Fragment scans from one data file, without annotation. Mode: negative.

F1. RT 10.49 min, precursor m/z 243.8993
61.9885 76
197.9064 35
202.0788 15
243.8995 100

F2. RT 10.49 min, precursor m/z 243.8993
61.9884 81
197.9057 41
243.8992 100

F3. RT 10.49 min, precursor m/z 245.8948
61.9885 73
199.9019 31
202.0788 7
245.8950 100

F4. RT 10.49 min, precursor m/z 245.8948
61.9885 77
199.9019 34
245.8951 100

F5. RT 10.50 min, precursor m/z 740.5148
738.5084 100
740.5147 12

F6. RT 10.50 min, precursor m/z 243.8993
61.9884 69
197.9064 33
202.0788 15
243.8993 100

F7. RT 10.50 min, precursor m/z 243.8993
61.9884 74
197.9059 35
202.0788 12
243.8994 100

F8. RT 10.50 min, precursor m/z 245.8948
61.9885 70
199.9018 29
202.0788 10
245.8950 100

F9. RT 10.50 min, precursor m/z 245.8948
61.9884 79
199.9017 34
202.0788 12
245.8947 100

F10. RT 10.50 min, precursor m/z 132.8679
132.8679 100

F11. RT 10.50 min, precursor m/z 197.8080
193.8156 5
195.8110 79
197.8080 100

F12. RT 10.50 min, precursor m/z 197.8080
160.8422 37
162.8392 100
197.8080 67

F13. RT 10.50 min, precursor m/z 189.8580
185.8656 5
187.8610 100
189.8580 59

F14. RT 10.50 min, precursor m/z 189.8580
61.9884 26
143.8653 100
161.8758 37
189.8581 19

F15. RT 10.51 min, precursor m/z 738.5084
738.5084 100

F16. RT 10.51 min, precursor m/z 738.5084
279.2331 87
738.5087 100

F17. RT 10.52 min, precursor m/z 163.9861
79.9573 8
163.9861 100

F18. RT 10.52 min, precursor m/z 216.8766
214.8800 100
216.8765 26

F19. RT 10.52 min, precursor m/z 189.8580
61.9884 9
143.8653 100
161.8758 10
189.8582 57

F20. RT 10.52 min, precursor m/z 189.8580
61.9884 11
143.8653 100
161.8758 15
189.8582 58

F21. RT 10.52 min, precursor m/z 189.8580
61.9884 10
143.8653 100
161.8758 17
189.8582 55

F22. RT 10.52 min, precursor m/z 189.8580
143.8653 100
161.8758 44
189.8581 77

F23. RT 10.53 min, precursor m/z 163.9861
79.9574 10
163.9862 100

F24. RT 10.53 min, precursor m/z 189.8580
61.9884 13
143.8653 100
161.8757 37
189.8581 74

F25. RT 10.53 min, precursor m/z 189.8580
61.9884 11
143.8653 100
161.8757 18
189.8582 61

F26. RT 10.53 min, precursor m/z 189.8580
61.9884 10
143.8652 100
161.8757 16
189.8581 58

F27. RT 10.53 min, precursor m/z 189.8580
143.8652 100
161.8756 25
189.8580 63

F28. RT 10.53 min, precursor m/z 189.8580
143.8652 100
161.8757 41
189.8580 71

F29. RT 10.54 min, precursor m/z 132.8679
132.8679 100
133.0150 3

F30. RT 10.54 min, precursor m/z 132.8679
132.8680 100
133.0150 3
